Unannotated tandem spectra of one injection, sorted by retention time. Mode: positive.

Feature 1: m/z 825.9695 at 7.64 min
{"masses": [825.9636, 789.9633, 777.4960, 767.4434, 710.4104, 693.9239, 631.1492, 573.0241, 562.9362, 469.9190, 465.9795, 391.9428, 361.9417, 316.9687, 289.1442, 247.8939, 245.8879, 191.9614],
 "heights": [100, 14, 11, 12, 12, 36, 8, 12, 14, 13, 22, 14, 13, 18, 16, 21, 16, 14]}

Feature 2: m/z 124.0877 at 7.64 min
{"masses": [124.0869, 82.6484],
 "heights": [100, 4]}

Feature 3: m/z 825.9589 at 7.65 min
{"masses": [825.9619, 823.7495, 823.5308, 823.0557, 695.9075, 693.9712, 657.9626, 652.9467, 595.3832, 377.9171, 339.9415, 337.9010, 327.0946, 317.8906, 306.8833, 297.1340, 263.8938, 254.9312],
 "heights": [100, 14, 14, 11, 14, 12, 13, 11, 14, 13, 13, 19, 20, 11, 11, 18, 12, 14]}

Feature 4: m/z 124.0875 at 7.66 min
{"masses": [124.3825, 124.0897, 124.0481, 124.0340],
 "heights": [4, 100, 18, 18]}

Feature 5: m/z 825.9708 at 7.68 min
{"masses": [825.9656, 773.6412, 769.4761, 754.4339, 693.9571, 579.4321, 559.8828, 531.7017, 483.2540, 469.9319, 451.9073, 355.9123, 337.9095, 335.9072, 321.9218, 309.1753, 254.9682, 229.9175],
 "heights": [100, 7, 12, 6, 9, 14, 11, 17, 12, 11, 11, 14, 10, 13, 10, 12, 15, 21]}

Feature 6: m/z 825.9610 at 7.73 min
{"masses": [825.9690, 823.5552, 822.0246, 695.9384, 693.9580, 653.5399, 580.6318, 579.9363, 543.0533, 471.9280, 434.0020, 358.8976, 340.9536, 302.9835, 296.9140, 289.9091, 279.9532, 241.9453],
 "heights": [100, 10, 12, 14, 20, 8, 10, 11, 11, 11, 12, 8, 17, 15, 13, 13, 12, 9]}

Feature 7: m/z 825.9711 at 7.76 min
{"masses": [825.9673, 772.5446, 743.9733, 657.9524, 615.5587, 420.9924, 375.9215, 358.8779, 337.8947, 335.9108, 335.8791, 321.9276, 274.9306, 263.9128, 118.0846],
 "heights": [100, 6, 10, 9, 8, 13, 16, 8, 10, 7, 13, 15, 7, 7, 14]}

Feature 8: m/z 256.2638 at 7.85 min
{"masses": [239.2661, 238.2489],
 "heights": [86, 100]}

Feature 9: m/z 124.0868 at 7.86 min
{"masses": [124.3121, 124.0881, 124.0619, 123.0958],
 "heights": [11, 100, 13, 11]}

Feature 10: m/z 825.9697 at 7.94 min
{"masses": [825.9606, 768.4791, 695.9530, 580.9430, 563.9669, 464.8692, 463.0032, 455.8046, 451.9014, 348.8051, 335.9127, 315.2267, 299.9273, 275.8979, 245.8891, 232.9290, 203.8738, 192.0792],
 "heights": [100, 12, 14, 10, 11, 16, 13, 12, 10, 15, 12, 18, 15, 10, 18, 19, 16, 15]}

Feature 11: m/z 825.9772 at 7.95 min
{"masses": [825.9668, 756.8077, 736.6641, 660.8831, 581.9532, 466.1780, 454.1574, 449.9072, 357.9062, 337.9004, 317.9350, 275.9181, 263.9086, 256.9621, 248.9242, 245.8856, 203.1161, 119.0656],
 "heights": [100, 12, 13, 12, 14, 18, 18, 15, 12, 15, 12, 14, 19, 13, 12, 31, 18, 21]}

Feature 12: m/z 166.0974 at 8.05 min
{"masses": [166.0997, 124.0875],
 "heights": [100, 30]}

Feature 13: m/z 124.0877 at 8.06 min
{"masses": [124.0876, 124.0371, 123.0964, 123.0674],
 "heights": [100, 4, 10, 6]}

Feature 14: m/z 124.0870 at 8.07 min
{"masses": [124.0878, 124.0633, 123.0940],
 "heights": [100, 10, 13]}

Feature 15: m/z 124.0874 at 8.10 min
{"masses": [124.0876, 124.0601, 123.9619],
 "heights": [100, 15, 8]}

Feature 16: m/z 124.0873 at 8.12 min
{"masses": [124.0879, 124.0669, 124.0428, 123.9653, 123.9482],
 "heights": [100, 12, 6, 6, 3]}

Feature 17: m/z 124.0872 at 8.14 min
{"masses": [124.5071, 124.2238, 124.0870, 123.0972],
 "heights": [2, 2, 100, 4]}

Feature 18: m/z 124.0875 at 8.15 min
{"masses": [124.3027, 124.0874, 123.0886],
 "heights": [1, 100, 6]}

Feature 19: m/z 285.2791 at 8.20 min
{"masses": [285.2815, 283.2840, 243.2410, 229.2128, 223.2023, 218.9134, 215.1962, 103.0766, 97.0951, 89.0603],
 "heights": [100, 14, 14, 8, 8, 7, 13, 15, 9, 13]}

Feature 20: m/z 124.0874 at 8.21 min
{"masses": [124.0881, 91.0767, 83.0528],
 "heights": [100, 7, 6]}

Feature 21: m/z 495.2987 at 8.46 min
{"masses": [495.2997, 452.7169, 244.1547, 207.1250],
 "heights": [100, 6, 9, 15]}

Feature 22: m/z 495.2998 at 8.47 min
{"masses": [495.3008, 493.2130, 452.0631, 435.1963, 323.0309, 270.3234, 249.1295, 228.1925, 220.0319],
 "heights": [100, 5, 5, 8, 4, 5, 2, 8, 8]}

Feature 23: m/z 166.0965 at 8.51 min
{"masses": [166.1001, 124.0840],
 "heights": [100, 34]}

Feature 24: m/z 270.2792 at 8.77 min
{"masses": [270.2777, 252.0765, 213.0863, 211.0586, 165.1457, 124.0832],
 "heights": [100, 7, 8, 6, 4, 10]}

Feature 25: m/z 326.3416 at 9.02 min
{"masses": [326.3372, 288.2747, 270.2767, 251.2057, 215.1802],
 "heights": [100, 6, 8, 13, 10]}

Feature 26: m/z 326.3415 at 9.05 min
{"masses": [326.3427, 324.1597, 302.8271, 284.8150, 243.0028],
 "heights": [100, 6, 8, 10, 2]}

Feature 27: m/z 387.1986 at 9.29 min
{"masses": [387.1996, 385.2923, 385.2568, 371.3552, 345.1497, 299.0559, 163.0733],
 "heights": [100, 22, 47, 11, 10, 11, 14]}

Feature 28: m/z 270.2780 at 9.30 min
{"masses": [270.2777, 190.0026],
 "heights": [100, 7]}

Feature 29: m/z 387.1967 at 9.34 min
{"masses": [387.2013, 385.2664, 385.2109, 371.2320, 341.1970, 341.1539, 340.9709, 338.3450, 329.2648, 300.0521, 169.0916],
 "heights": [100, 11, 11, 8, 9, 10, 7, 9, 8, 13, 17]}

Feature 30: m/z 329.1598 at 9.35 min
{"masses": [327.2953, 327.2101, 327.1367, 313.2395, 293.2128, 272.9712, 259.0617, 165.1188, 160.9822],
 "heights": [42, 50, 59, 19, 77, 73, 55, 64, 100]}

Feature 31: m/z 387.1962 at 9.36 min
{"masses": [387.1956, 385.2941, 385.2591, 385.2289, 373.1525, 341.1774, 249.1807, 243.1957, 185.1155, 123.9331],
 "heights": [100, 15, 38, 12, 10, 11, 10, 18, 12, 19]}

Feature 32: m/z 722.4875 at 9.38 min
{"masses": [685.4352, 665.4747, 664.4627, 663.4526, 607.3832, 552.2979, 551.3147, 496.2664, 495.2612, 472.1233, 450.1161, 440.2104, 439.1906, 427.0148, 401.1410, 383.1486, 328.0219, 327.0780],
 "heights": [52, 12, 51, 100, 40, 8, 15, 23, 39, 10, 9, 9, 25, 8, 9, 38, 10, 16]}

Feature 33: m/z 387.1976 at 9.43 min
{"masses": [387.2028, 385.2491, 304.9842, 197.0899, 167.0813],
 "heights": [100, 80, 24, 25, 22]}

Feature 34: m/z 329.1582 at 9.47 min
{"masses": [329.1604, 327.1395, 286.9794, 264.9627, 235.8974, 163.1106, 160.9817, 107.9711],
 "heights": [100, 9, 12, 12, 17, 20, 22, 15]}

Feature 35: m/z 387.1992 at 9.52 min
{"masses": [387.1965, 385.2537, 347.2315, 292.8372, 267.1252, 165.1317],
 "heights": [100, 13, 14, 13, 19, 12]}

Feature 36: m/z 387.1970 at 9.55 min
{"masses": [387.1983, 385.2560, 351.8604, 345.1568, 251.0873, 220.2255],
 "heights": [100, 11, 17, 4, 10, 5]}

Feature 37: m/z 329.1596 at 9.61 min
{"masses": [329.1589, 327.1143, 314.0526, 309.8913, 270.2860, 262.8675, 228.9674, 207.1216, 172.1788, 123.0813],
 "heights": [100, 4, 14, 11, 53, 17, 10, 15, 5, 20]}

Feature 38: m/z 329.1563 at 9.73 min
{"masses": [329.1545, 327.1154, 284.8664, 283.1534, 270.2730, 265.8933, 263.8918, 245.8842, 212.8733, 176.9867, 95.0874],
 "heights": [100, 14, 14, 14, 26, 10, 15, 4, 23, 19, 24]}

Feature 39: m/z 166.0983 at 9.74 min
{"masses": [166.1000, 80.9482],
 "heights": [100, 15]}

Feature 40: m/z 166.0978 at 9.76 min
{"masses": [166.0998, 124.0810],
 "heights": [100, 11]}

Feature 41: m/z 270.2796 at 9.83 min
{"masses": [270.2794, 200.0894, 148.1801],
 "heights": [100, 7, 4]}

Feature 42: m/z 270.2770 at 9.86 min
{"masses": [270.2800, 240.9109, 237.0908, 231.1176, 217.0819],
 "heights": [100, 8, 8, 7, 8]}

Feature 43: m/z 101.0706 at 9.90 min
{"masses": [101.0722, 100.1115],
 "heights": [100, 11]}

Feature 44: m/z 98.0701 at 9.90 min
{"masses": [98.0683],
 "heights": [100]}

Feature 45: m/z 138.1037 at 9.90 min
{"masses": [138.1003, 138.0606, 137.1046, 137.0760],
 "heights": [100, 7, 15, 13]}

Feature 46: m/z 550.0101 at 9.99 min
{"masses": [527.5017, 527.0018, 509.9936, 424.9781, 410.8313, 342.9253, 322.9288, 318.8573, 259.9424, 254.9675, 229.9247, 227.9098, 210.9261, 173.0074, 133.9734, 131.9702, 119.9607, 115.9602],
 "heights": [47, 71, 39, 40, 45, 83, 41, 47, 43, 56, 75, 51, 40, 45, 59, 46, 53, 100]}

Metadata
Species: Staphylococcus aureus
Mass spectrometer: maXis
Clinical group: atopic dermatitis
Material: bacterial isolate extract
Extract: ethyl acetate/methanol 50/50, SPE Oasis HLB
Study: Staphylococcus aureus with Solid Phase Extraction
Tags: metabolomics, LC-MS
